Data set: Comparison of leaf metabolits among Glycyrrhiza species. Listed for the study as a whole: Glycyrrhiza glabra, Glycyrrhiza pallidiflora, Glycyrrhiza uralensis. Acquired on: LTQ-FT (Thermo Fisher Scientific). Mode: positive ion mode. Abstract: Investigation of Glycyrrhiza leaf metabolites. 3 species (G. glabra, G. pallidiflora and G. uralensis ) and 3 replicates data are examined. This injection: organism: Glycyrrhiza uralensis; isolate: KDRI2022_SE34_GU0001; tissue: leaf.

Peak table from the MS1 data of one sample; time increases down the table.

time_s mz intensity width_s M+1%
896 309.999 2.6e4 10 -
896 633.122 2.0e4 27 20
899 377.042 2.4e4 18 -
900 883.210 2.1e4 12 51
902 235.181 5.6e4 7 -
911 380.032 3.7e4 17 -
915 379.038 1.7e4 8 -
921 235.181 5.5e4 6 16
922 287.110 5.6e4 11 16
922 282.155 3.7e4 11 14
922 380.032 3.6e4 14 24
922 287.104 1.7e4 11 15
925 633.122 2.7e4 14 25
925 271.188 1.7e4 75 -
929 377.042 2.5e4 17 -
932 289.126 1.9e4 13 -
937 235.181 5.6e4 7 -
939 397.111 1.9e4 12 -
942 309.998 3.4e4 25 -
942 379.039 1.9e4 30 -
944 380.032 3.7e4 16 22
946 235.181 7.6e4 129 -
953 342.176 2.1e4 13 -
953 469.354 1.8e4 50 -
957 325.149 1.7e4 9 -
959 347.131 3.9e4 11 -
959 342.176 2.7e4 7 18
960 379.039 2.0e4 25 -
972 235.181 6.7e4 7 -
972 380.032 4.0e4 29 -
974 309.998 3.6e4 22 -
974 377.043 2.5e4 15 -
982 235.181 5.8e4 6 -
982 377.042 2.5e4 21 -
985 538.156 4.6e4 13 19
987 395.059 9.2e4 30 14
987 390.103 5.4e4 31 -
987 373.077 2.5e4 20 -
987 767.128 2.0e4 10 31
987 379.039 1.9e4 11 -
990 380.032 4.2e4 28 -
990 377.042 2.6e4 11 -
997 342.116 2.7e4 25 -
999 235.181 7.8e4 30 -
999 309.998 3.5e4 9 9
1010 380.032 4.4e4 28 -
1010 867.215 3.1e4 14 49
1022 271.188 1.7e4 27 -
1029 1123.679 6.5e4 561 -
1029 271.188 1.9e4 17 -
1031 469.354 1.8e4 135 40
1034 235.181 6.6e4 7 22
1039 309.998 3.8e4 30 -
1041 308.002 3.4e4 7 -
1043 301.126 1.9e4 11 14
1045 377.042 2.9e4 14 12
1046 373.077 1.7e4 16 -
1051 380.032 4.1e4 37 -
1053 390.103 7.8e4 42 13
1053 395.055 2.0e4 52 -
1053 417.041 1.7e4 37 -
1054 235.181 7.0e4 6 -
1054 762.173 2.8e4 11 32
1054 395.048 2.5e4 54 15
1054 768.132 1.9e4 12 -
1056 373.077 6.5e4 14 20
1057 298.150 2.1e4 12 -
1057 675.175 2.0e4 9 20
1057 915.199 1.8e4 14 -
1065 271.188 1.8e4 27 23
1073 377.042 2.9e4 29 -
1076 692.161 2.0e4 12 31
1077 775.230 1.9e4 20 -
1079 379.039 2.3e4 34 -
1079 267.555 1.8e4 17 -
1080 309.998 3.9e4 9 -
1080 915.199 2.0e4 12 49
1082 595.121 4.1e4 12 50
1082 380.032 4.1e4 14 27
1082 989.198 2.5e4 15 42
1082 984.242 2.1e4 12 51
1082 595.156 2.1e4 11 13
1084 617.127 6.8e4 12 30
1084 377.042 2.6e4 6 -
1091 377.042 2.9e4 11 -
1094 390.103 6.4e4 11 -
1094 767.129 6.1e4 11 31
1094 373.077 5.2e4 15 -
1096 380.032 4.9e4 14 -
1097 309.998 3.5e4 19 -
1097 713.088 1.8e4 12 -
1101 746.236 3.1e4 21 32
1101 751.191 2.6e4 21 35
1102 379.039 2.3e4 11 20
1102 271.189 1.7e4 11 -
1112 309.998 3.7e4 9 -
1114 1125.685 1.7e4 46 -
1116 332.134 3.1e4 15 12
1116 377.042 2.9e4 14 -
1116 271.188 2.1e4 31 -
1122 235.181 7.9e4 11 -
1122 1124.683 4.8e4 79 -
1124 380.032 4.1e4 8 -
1132 379.039 2.2e4 30 -
1132 506.187 1.8e4 17 -
1133 235.181 9.1e4 153 13
1135 308.001 4.3e4 6 -
1136 373.077 9.1e4 24 -
1136 235.181 8.6e4 7 -
1136 762.173 6.9e4 22 35
1136 392.050 4.8e4 10 -
1136 380.032 4.6e4 19 -
1136 395.048 3.9e4 25 -
1136 395.055 3.1e4 25 -
1136 767.089 3.0e4 22 -
1136 578.085 3.0e4 19 54
1136 783.094 2.9e4 24 -
1136 355.066 2.8e4 10 -
1136 981.351 2.3e4 24 41
1136 1139.199 1.9e4 21 59
1136 373.067 1.8e4 22 -
1138 452.050 3.1e4 14 24
1138 417.041 2.1e4 25 -
1138 789.111 1.9e4 22 45
1140 370.295 2.6e4 13 -
1142 469.354 2.0e4 84 28
1142 374.080 1.7e4 15 -
1143 899.205 2.4e4 15 42
1145 390.093 2.2e4 25 -
1145 767.114 2.1e4 22 40
1149 370.296 2.6e4 14 28
1151 355.066 2.4e4 14 -
1152 309.998 3.1e4 9 -
1152 374.108 1.9e4 10 -
1154 586.123 4.1e4 11 38
1154 751.134 2.6e4 10 37
1155 307.081 6.0e4 21 -
1155 308.002 3.0e4 8 -
1157 617.127 1.9e4 15 24
1159 303.107 1.8e4 7 -
1161 745.219 7.5e4 20 49
1161 727.209 4.4e4 17 24
1161 767.162 1.7e4 17 35
1162 762.246 6.1e4 19 34
1162 377.042 3.6e4 22 -
1162 303.108 3.4e4 16 19
1162 745.183 1.7e4 19 38
1166 380.032 4.5e4 24 -
1167 379.064 4.5e4 22 -
1167 374.108 3.0e4 19 -
1169 235.181 6.9e4 7 -
1169 261.131 2.6e4 10 -
1171 379.039 2.1e4 25 -
1178 347.123 1.9e4 16 15
1180 342.176 7.1e4 15 12
1181 385.147 1.8e4 6 -
1183 308.001 4.9e4 34 -
1183 309.998 3.9e4 33 -
1183 377.042 3.1e4 10 -
1186 235.181 8.3e4 7 -
1187 1123.679 7.1e4 92 -
1187 610.275 1.7e4 173 -
1192 899.204 6.6e4 15 46
1198 271.189 1.7e4 14 -
1202 235.181 8.1e4 7 -
1202 595.145 2.6e4 26 48
1202 379.039 2.3e4 33 -
1212 377.042 2.8e4 26 -
1212 629.172 2.4e4 16 32
1214 374.108 6.7e4 16 -
1214 379.064 5.6e4 20 14
1214 1125.686 1.7e4 81 39
1216 235.181 8.8e4 59 17
1218 380.032 4.4e4 11 -
1223 377.042 3.2e4 15 -
1230 373.077 5.3e4 6 18
1230 380.032 4.4e4 11 29
1231 390.099 2.5e4 21 -
1233 235.181 9.6e4 25 15
1233 395.055 3.5e4 23 -
1233 981.351 2.1e4 20 -
1233 783.094 1.9e4 18 51
1233 469.354 1.7e4 31 -
1234 762.173 4.8e4 18 38
1234 308.001 4.7e4 7 13
1234 395.048 4.6e4 21 14
1234 392.050 3.1e4 15 32
1234 390.093 2.8e4 23 -
1234 417.041 1.9e4 11 -
1234 578.085 1.9e4 18 76
1236 373.077 8.2e4 14 20
1236 695.180 2.5e4 13 30
1236 373.067 1.7e4 20 -
1238 379.039 2.8e4 21 -
1238 595.145 2.4e4 23 53
1238 323.110 2.2e4 6 -
1238 690.225 2.2e4 13 32
1238 318.155 1.9e4 10 -
1239 308.001 5.7e4 46 -
1242 374.108 2.4e4 9 -
1242 751.134 1.9e4 14 41
1245 373.077 6.8e4 6 -
1245 377.042 3.2e4 17 -
1247 235.180 9.7e4 26 -
1248 625.177 1.7e4 15 -
1250 577.145 2.0e4 11 -
1251 205.094 7.5e4 10 10
1251 757.219 4.8e4 12 24
1251 409.187 4.0e4 6 27
1251 249.160 2.7e4 13 -
1252 561.172 6.0e4 19 -
1254 205.095 7.4e4 11 10
1254 205.099 2.8e4 10 -
1254 379.038 2.7e4 11 -
1254 246.124 2.6e4 11 -
1256 391.158 3.7e4 11 -
1256 573.244 3.2e4 8 26
1258 386.202 4.3e4 11 -
1258 1087.300 3.1e4 10 66
1258 607.265 1.9e4 12 -
1259 591.182 4.4e4 9 19
1261 409.074 2.0e4 6 -
1265 377.042 3.8e4 12 -
1265 462.232 2.3e4 6 48
1268 380.032 5.7e4 18 -
1268 657.098 1.7e4 21 -
1270 592.119 5.7e4 16 62
1270 897.162 4.2e4 20 56
1270 617.110 3.5e4 21 23
1270 449.084 2.9e4 10 50
1270 404.119 2.6e4 8 -
1270 611.140 1.9e4 14 34
1272 467.189 8.3e4 14 22
1272 462.234 5.3e4 10 23
1272 1183.231 2.0e4 14 50
1274 235.181 9.1e4 8 3
1274 448.194 6.7e4 14 13
1274 484.087 4.3e4 19 42
1274 883.190 2.3e4 14 47
1274 347.076 1.7e4 19 29
1276 374.108 4.0e4 24 15
1276 357.082 4.0e4 27 14
1276 387.091 3.1e4 8 -
1276 883.158 2.3e4 18 50
1276 789.210 1.8e4 17 29
1278 379.064 7.0e4 21 -
1278 409.074 6.7e4 24 23
1278 627.122 3.6e4 19 67
1278 765.149 2.9e4 22 27
1278 735.139 2.4e4 18 28
1278 456.150 1.7e4 10 -
1280 652.119 4.5e4 21 -
1280 404.119 4.4e4 19 13
1280 377.042 3.6e4 18 -
1280 379.039 2.6e4 34 -
1280 484.589 1.8e4 9 -
1282 643.151 3.4e4 11 35
1282 665.133 1.9e4 9 -
1282 361.566 1.7e4 7 -
1283 387.093 2.9e4 24 -
1285 380.032 4.8e4 22 24
1288 379.064 4.7e4 8 -
1289 271.188 2.2e4 63 -
1291 737.161 3.2e4 11 35
1295 875.192 2.5e4 13 61
1295 305.157 2.0e4 8 -
1297 235.181 8.4e4 17 -
1297 897.192 5.6e4 11 43
1297 875.160 3.0e4 11 42
1297 331.103 2.8e4 9 -
1297 387.126 1.8e4 11 -
1302 459.094 2.1e4 4 -
1302 289.569 1.9e4 10 -
1304 324.077 2.3e4 4 -
1307 308.001 5.2e4 55 -
1307 729.295 2.0e4 7 -
1308 380.032 5.0e4 14 21
1308 459.094 2.4e4 8 -
1308 600.139 2.0e4 9 -
1311 323.071 2.5e4 19 -
1312 323.067 5.5e4 17 15
1312 599.161 4.2e4 21 37
1312 679.149 3.5e4 19 -
1312 695.114 2.4e4 17 -
1312 289.575 2.2e4 20 22
1312 320.065 2.0e4 16 -
1314 896.263 7.3e4 16 42
1314 623.133 2.8e4 13 21
1314 404.119 2.3e4 24 31
1314 639.124 2.3e4 17 -
1314 909.367 2.1e4 19 54
1314 704.204 1.8e4 14 -
1314 896.209 1.7e4 14 38
1315 235.181 9.5e4 6 -
1315 901.218 7.8e4 17 36
1315 618.203 6.5e4 13 31
1315 709.159 4.2e4 14 28
1315 674.193 3.4e4 16 29
1315 459.095 3.1e4 6 31
1315 1174.320 2.9e4 16 58
1315 318.111 2.7e4 17 -
1315 289.578 2.5e4 20 20
1315 289.569 2.4e4 11 -
1315 621.143 2.3e4 22 -
1315 318.116 2.2e4 16 -
1315 896.243 1.9e4 16 -
1315 1157.294 1.7e4 11 88
1316 859.215 8.0e4 11 40
1316 370.592 1.8e4 17 -
1318 271.188 2.2e4 31 20
1318 859.166 1.7e4 13 55
1319 601.132 5.2e4 23 27
1319 881.198 2.4e4 10 -
1319 952.252 1.9e4 16 -
1321 309.998 4.4e4 81 -
1321 957.208 2.6e4 13 45
1321 1171.273 2.0e4 21 70
1321 387.092 1.9e4 16 -
1321 469.354 1.8e4 37 -
1324 279.170 2.9e4 11 -
1324 504.101 2.1e4 10 57
1324 424.254 1.9e4 9 -
1326 379.039 2.9e4 39 -
1326 387.126 2.9e4 16 -
1326 271.188 2.1e4 17 -
1326 635.149 1.9e4 14 -
1326 579.171 1.8e4 16 -
1326 429.210 1.7e4 8 -
1328 991.234 7.5e4 14 47
1328 613.152 5.7e4 16 27
1328 595.166 5.7e4 16 42
1328 727.174 2.2e4 10 38
1328 382.171 2.1e4 12 -
1328 635.132 2.0e4 16 -
1328 436.055 1.9e4 28 -
1328 727.196 1.8e4 14 -
1330 986.279 4.6e4 16 45
1334 988.454 2.1e4 26 67
1336 357.082 4.8e4 23 -
1336 380.032 4.3e4 10 -
1336 376.055 3.6e4 25 38
1338 730.184 9.3e4 21 24
1338 729.117 5.8e4 11 37
1338 751.134 5.2e4 13 38
1338 554.093 4.7e4 21 44
1338 729.139 4.4e4 13 70
1338 379.054 3.1e4 23 21
1338 1107.208 2.9e4 11 50
1338 751.093 2.6e4 11 -
1338 374.099 2.5e4 28 -
1338 379.060 2.2e4 30 -
1338 735.126 2.0e4 19 -
1338 751.121 1.8e4 11 -
1340 891.205 4.9e4 11 45
1340 735.103 3.7e4 21 26
1340 751.105 2.3e4 31 52
1340 562.090 2.0e4 10 55
1340 757.121 2.0e4 23 -
1340 1107.181 1.8e4 23 37
1342 965.357 2.9e4 30 56
1344 883.210 7.1e4 22 44
1347 403.158 2.5e4 7 -
1347 398.202 2.3e4 8 -
1349 380.032 5.1e4 12 23
1349 379.039 2.8e4 28 -
1349 899.205 1.8e4 14 36
1349 379.054 1.7e4 10 -
1350 235.178 5.1e4 73 -
1352 325.092 1.9e4 7 -
1356 271.188 2.5e4 71 24
1358 467.119 3.4e4 12 16
1358 611.288 1.9e4 194 -
1360 627.156 9.2e4 12 22
1360 649.138 3.1e4 12 41
1362 235.181 9.1e4 8 -
1362 409.074 2.3e4 12 -
1364 380.032 5.2e4 21 -
1364 411.199 1.7e4 8 -
1366 398.192 4.0e4 11 23
1366 403.147 3.3e4 13 -
1366 783.327 3.0e4 7 31
1366 398.198 2.7e4 13 -
1366 778.372 2.5e4 9 -
1366 403.153 2.2e4 13 -
1366 583.166 1.8e4 13 -
1371 811.921 1.9e4 49 -
1373 377.042 3.4e4 50 -
1373 379.064 3.1e4 18 -
1373 387.092 3.1e4 27 -
1373 409.074 2.7e4 19 29
1373 773.233 2.2e4 13 22
1375 795.197 9.3e4 13 30
1375 795.182 3.3e4 11 -
1375 795.154 2.3e4 13 41
1375 426.597 2.3e4 11 50
1377 773.174 8.2e4 11 39
1377 773.201 6.8e4 15 69
1377 584.139 2.3e4 11 68
1382 727.209 9.5e4 12 35
1382 735.176 2.7e4 14 34
